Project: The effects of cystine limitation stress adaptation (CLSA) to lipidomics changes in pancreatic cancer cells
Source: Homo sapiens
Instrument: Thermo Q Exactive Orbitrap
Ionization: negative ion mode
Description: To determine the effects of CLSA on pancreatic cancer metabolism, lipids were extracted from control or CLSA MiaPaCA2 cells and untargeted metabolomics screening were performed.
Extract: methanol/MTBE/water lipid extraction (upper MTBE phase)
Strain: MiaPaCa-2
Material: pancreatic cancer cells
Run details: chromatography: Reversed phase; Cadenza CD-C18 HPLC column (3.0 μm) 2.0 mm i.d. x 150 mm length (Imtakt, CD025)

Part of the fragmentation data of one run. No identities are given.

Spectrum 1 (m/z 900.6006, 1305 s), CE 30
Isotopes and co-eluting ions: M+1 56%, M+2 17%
{112.987, 999}

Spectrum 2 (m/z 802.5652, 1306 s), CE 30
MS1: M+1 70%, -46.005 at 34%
{78.959, 342};{152.997, 570};{267.233, 92};{281.249, 726};{283.264, 999};{295.265, 492}
{419.257, 191};{437.268, 70}

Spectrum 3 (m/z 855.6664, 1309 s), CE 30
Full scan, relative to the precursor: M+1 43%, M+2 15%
{78.959, 317};{168.044, 999};{795.644, 762};{796.647, 113}

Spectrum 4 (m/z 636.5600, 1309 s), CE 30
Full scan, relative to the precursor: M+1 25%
{97.961, 991};{156.174, 994};{168.004, 827};{176.814, 899};{276.091, 825};{277.983, 859}
{322.902, 959};{357.331, 858};{612.558, 999};{613.312, 890}

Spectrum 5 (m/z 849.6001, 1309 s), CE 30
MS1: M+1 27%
{61.988, 999};{281.248, 91}

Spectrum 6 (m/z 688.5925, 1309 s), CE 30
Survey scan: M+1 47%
{107.035, 541};{124.134, 503};{172.872, 559};{253.218, 799};{269.249, 999};{279.704, 669}
{388.361, 665};{540.618, 576};{603.207, 600}

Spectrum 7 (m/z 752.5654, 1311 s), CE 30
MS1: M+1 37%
{259.243, 47};{303.233, 382};{331.264, 102};{333.280, 999};{436.283, 93}

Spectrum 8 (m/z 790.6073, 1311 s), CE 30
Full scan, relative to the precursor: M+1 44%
{253.218, 95};{255.233, 514};{281.249, 999};{283.265, 166};{284.268, 62};{295.265, 358}
{296.268, 282};{303.234, 96};{327.232, 61};{465.995, 49}

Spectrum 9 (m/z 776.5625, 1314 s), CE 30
{101.988, 53};{253.217, 195};{255.233, 999};{269.248, 56};{282.252, 52};{285.258, 71}
{329.249, 237};{561.418, 55};{597.408, 62};{654.622, 57}

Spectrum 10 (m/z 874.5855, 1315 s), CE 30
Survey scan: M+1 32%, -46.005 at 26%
{87.009, 86};{112.987, 999}

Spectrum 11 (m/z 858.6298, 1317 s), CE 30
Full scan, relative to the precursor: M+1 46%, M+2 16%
{78.959, 52};{168.044, 126};{255.233, 214};{281.249, 200};{283.264, 361};{307.264, 999}
{308.268, 55};{309.280, 120};{335.296, 184}

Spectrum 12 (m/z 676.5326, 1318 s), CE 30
{255.233, 999};{438.299, 54}

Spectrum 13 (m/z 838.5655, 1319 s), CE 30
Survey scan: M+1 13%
{281.249, 999};{309.280, 520}

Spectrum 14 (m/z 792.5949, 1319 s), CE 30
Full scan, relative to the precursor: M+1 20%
{59.904, 52};{119.884, 57};{285.259, 96};{329.249, 999};{357.281, 227};{367.407, 54}
{460.657, 58};{462.336, 68};{480.346, 79};{768.476, 60}

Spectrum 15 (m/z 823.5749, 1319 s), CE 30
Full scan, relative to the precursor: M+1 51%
{61.988, 999};{241.012, 60};{255.233, 204};{405.277, 148};{567.332, 41}

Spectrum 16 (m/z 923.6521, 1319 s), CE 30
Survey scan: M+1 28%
{112.987, 999};{636.378, 41};{795.643, 67}

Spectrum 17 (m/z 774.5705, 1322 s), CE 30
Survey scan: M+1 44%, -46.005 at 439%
{78.959, 275};{281.249, 85};{282.252, 55};{405.278, 999};{423.289, 164}

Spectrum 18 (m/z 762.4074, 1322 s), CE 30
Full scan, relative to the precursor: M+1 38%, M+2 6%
{87.040, 799};{91.883, 845};{199.123, 809};{230.847, 810};{242.985, 799};{244.209, 827}
{253.258, 811};{277.781, 795};{399.699, 999};{413.060, 897}

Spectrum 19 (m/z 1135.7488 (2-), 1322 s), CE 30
{255.233, 999};{256.236, 181};{283.264, 361};{290.088, 439};{746.573, 366};{747.577, 144}
{1173.797, 99};{1464.898, 235};{1465.896, 186};{1466.906, 66}

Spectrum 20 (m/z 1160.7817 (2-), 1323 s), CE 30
{168.044, 130};{290.088, 278};{795.643, 999};{796.647, 426};{797.650, 71};{1173.801, 64}
{1464.895, 167};{1465.894, 90};{1466.910, 41}

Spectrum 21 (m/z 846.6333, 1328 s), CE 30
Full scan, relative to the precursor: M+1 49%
{112.987, 171};{224.070, 44};{255.233, 67};{269.249, 999};{281.249, 758};{297.280, 206}
{303.233, 78};{309.280, 541};{329.248, 45};{359.296, 158}

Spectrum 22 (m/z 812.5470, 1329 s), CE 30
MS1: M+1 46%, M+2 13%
{140.013, 46};{255.233, 66};{281.249, 999};{283.264, 371};{309.280, 75}

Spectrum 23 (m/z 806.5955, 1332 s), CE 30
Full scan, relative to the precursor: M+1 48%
{168.044, 55};{255.233, 999};{281.249, 44};{283.264, 450};{359.296, 613};{464.315, 59}

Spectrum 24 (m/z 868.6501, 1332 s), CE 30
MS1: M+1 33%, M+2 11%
{331.264, 999};{332.267, 48};{359.295, 89};{494.363, 93}

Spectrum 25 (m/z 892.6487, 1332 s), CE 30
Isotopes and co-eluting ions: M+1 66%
{78.959, 137};{227.744, 75};{283.243, 608};{303.233, 383};{327.233, 999};{365.342, 145}
{504.382, 148};{522.394, 582};{546.391, 91};{713.536, 83}

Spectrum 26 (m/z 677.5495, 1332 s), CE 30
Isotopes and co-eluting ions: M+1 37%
{68.996, 357};{112.987, 999}

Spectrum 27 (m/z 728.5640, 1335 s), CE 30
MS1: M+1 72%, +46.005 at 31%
{50.990, 58};{60.952, 61};{204.041, 71};{227.793, 59};{279.233, 765};{291.866, 59}
{300.993, 54};{307.265, 999};{388.251, 64};{436.914, 61}

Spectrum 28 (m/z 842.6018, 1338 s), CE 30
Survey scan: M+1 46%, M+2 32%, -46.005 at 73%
{78.959, 301};{96.971, 48};{152.997, 515};{281.249, 412};{309.280, 73};{337.311, 999}
{365.343, 88};{473.304, 158};{491.315, 98}

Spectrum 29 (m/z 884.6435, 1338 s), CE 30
{138.183, 92};{140.897, 95};{145.817, 101};{159.941, 99};{255.233, 211};{283.264, 364}
{333.280, 999};{361.312, 206};{692.683, 108};{850.753, 97}

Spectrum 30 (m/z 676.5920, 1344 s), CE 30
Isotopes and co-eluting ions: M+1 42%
{227.926, 615};{230.183, 612};{283.264, 999};{284.267, 589};{466.346, 572};{583.802, 655}
{632.254, 560}

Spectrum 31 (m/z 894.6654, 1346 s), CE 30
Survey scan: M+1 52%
{259.243, 41};{303.233, 999};{357.280, 318};{548.409, 167}

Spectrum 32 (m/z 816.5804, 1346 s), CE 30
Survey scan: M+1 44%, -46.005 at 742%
{78.959, 254};{96.971, 52};{152.997, 553};{255.233, 270};{283.265, 161};{309.280, 999}
{337.311, 713};{473.304, 139}

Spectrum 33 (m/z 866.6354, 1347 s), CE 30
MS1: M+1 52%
{115.922, 170};{259.243, 83};{303.233, 999};{520.376, 131}

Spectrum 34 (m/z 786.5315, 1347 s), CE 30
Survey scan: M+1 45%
{140.013, 43};{255.233, 999};{283.264, 426}

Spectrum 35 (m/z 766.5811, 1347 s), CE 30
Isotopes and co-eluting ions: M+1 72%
{121.032, 65};{259.242, 112};{290.357, 69};{303.233, 999};{305.248, 71};{311.363, 70}
{333.094, 65};{333.280, 247};{480.345, 101};{485.264, 65}

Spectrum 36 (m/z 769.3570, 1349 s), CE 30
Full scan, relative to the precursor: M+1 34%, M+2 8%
{61.988, 999};{333.281, 54}

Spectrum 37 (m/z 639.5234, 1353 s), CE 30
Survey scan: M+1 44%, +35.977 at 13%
{52.906, 744};{61.988, 999};{77.887, 714};{95.979, 799};{98.131, 742};{113.135, 726}
{235.728, 772};{364.132, 712};{518.504, 759};{520.344, 747}

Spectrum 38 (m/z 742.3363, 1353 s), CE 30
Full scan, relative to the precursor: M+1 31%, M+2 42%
{117.059, 41};{140.013, 74};{279.233, 155};{281.249, 442};{295.265, 76};{307.265, 189}
{321.280, 999};{335.295, 54};{438.301, 51};{684.854, 42}

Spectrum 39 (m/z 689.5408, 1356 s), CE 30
{83.018, 434};{90.955, 460};{220.068, 494};{255.233, 999};{280.863, 523};{323.377, 501}
{602.642, 541};{627.598, 483};{644.078, 495}

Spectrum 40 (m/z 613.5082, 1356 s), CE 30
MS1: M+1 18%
{227.887, 999};{408.154, 744};{415.924, 658};{416.731, 916};{422.304, 783};{422.710, 737}
{435.822, 748};{475.108, 708};{495.968, 667};{590.321, 682}

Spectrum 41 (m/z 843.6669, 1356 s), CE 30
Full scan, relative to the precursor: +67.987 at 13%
{78.959, 483};{152.997, 254};{168.044, 999};{253.217, 76};{281.249, 215};{309.280, 211}
{337.312, 230};{338.315, 176};{783.643, 964};{784.644, 83}

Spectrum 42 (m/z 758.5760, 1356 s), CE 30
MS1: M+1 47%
{281.249, 999};{297.280, 308};{309.280, 59}

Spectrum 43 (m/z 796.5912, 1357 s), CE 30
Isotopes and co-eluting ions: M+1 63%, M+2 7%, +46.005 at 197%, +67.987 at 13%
{140.013, 75};{279.233, 164};{281.249, 68};{283.265, 331};{333.280, 999};{361.312, 80}

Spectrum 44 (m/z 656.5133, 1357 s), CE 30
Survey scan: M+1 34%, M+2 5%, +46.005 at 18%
{61.988, 999};{274.710, 51};{313.259, 61};{335.282, 57};{465.188, 51};{524.354, 50}
{524.820, 54};{566.483, 55};{581.463, 59};{599.834, 71}

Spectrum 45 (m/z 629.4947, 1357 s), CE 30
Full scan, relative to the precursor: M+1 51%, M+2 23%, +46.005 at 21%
{102.896, 708};{184.212, 837};{401.828, 875};{486.693, 872};{487.887, 781};{555.842, 999}
{563.576, 771};{598.555, 766};{609.561, 961}

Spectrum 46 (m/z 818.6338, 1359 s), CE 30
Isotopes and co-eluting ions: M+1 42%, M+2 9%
{78.959, 163};{152.997, 199};{227.202, 60};{255.233, 999};{281.249, 276};{282.252, 206}
{309.281, 202};{311.296, 89};{312.299, 81};{313.302, 93}

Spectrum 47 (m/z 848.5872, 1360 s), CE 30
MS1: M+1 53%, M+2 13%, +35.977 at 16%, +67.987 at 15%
{281.249, 111};{295.264, 56};{296.268, 41};{331.265, 999};{448.320, 49};{466.332, 108}

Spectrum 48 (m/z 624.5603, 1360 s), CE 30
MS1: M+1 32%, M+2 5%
{54.995, 611};{61.988, 679};{65.950, 589};{162.132, 741};{227.903, 609};{322.311, 598}
{371.046, 599};{383.835, 699};{578.551, 999};{578.808, 676}

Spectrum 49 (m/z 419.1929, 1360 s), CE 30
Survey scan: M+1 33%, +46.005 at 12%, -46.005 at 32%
{55.899, 538};{57.034, 975};{67.886, 586};{87.009, 954};{136.934, 538};{156.843, 562}
{255.005, 999};{274.773, 560};{294.981, 751};{318.783, 568}

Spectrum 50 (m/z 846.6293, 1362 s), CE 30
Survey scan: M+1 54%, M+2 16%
{78.959, 162};{168.044, 263};{255.233, 80};{267.232, 67};{281.249, 999};{282.252, 72}
{283.265, 368};{295.265, 934};{297.281, 344};{786.652, 138}

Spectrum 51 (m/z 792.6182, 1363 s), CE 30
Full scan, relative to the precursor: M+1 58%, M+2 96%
{90.004, 41};{201.804, 46};{255.233, 999};{286.696, 41};{331.264, 51};{476.353, 46}
{702.378, 46};{708.239, 43}

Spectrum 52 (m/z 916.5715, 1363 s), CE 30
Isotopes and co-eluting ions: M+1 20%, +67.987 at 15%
{112.987, 40};{331.265, 999};{466.331, 92};{780.598, 48}

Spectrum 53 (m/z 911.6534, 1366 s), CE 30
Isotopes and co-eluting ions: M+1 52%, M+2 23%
{112.987, 999};{783.643, 102}

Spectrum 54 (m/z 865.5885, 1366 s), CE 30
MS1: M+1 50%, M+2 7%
{61.988, 55};{78.959, 67};{152.997, 131};{223.001, 123};{241.012, 306};{283.264, 999}
{331.265, 61};{419.256, 200};{581.311, 111};{865.586, 168}

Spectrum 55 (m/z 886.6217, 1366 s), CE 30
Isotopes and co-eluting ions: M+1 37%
{112.987, 999}

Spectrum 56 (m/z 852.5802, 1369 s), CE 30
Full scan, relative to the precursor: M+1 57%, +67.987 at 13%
{135.139, 42};{142.983, 41};{150.843, 42};{267.233, 75};{281.249, 999};{295.265, 47}
{323.296, 296};{406.737, 43};{677.876, 55};{846.325, 44}

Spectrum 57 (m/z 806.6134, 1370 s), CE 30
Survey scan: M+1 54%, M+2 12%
{255.234, 107};{303.233, 175};{357.280, 999};{448.320, 55};{466.331, 110}

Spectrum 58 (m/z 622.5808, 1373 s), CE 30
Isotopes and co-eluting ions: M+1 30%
{52.920, 768};{53.978, 808};{81.061, 935};{147.816, 999};{234.204, 909};{406.122, 883}
{427.398, 938}

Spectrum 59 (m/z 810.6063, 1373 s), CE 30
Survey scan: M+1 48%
{172.125, 61};{267.233, 273};{279.233, 109};{281.249, 999};{335.675, 68};{349.311, 593}
{353.987, 63};{491.356, 74};{530.283, 73};{697.896, 66}

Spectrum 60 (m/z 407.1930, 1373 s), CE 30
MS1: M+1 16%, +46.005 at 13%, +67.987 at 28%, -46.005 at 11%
{69.062, 999};{69.064, 722};{87.009, 166};{99.046, 205};{218.744, 155};{242.927, 176}
{252.926, 155};{301.109, 175};{316.315, 156};{359.139, 148}
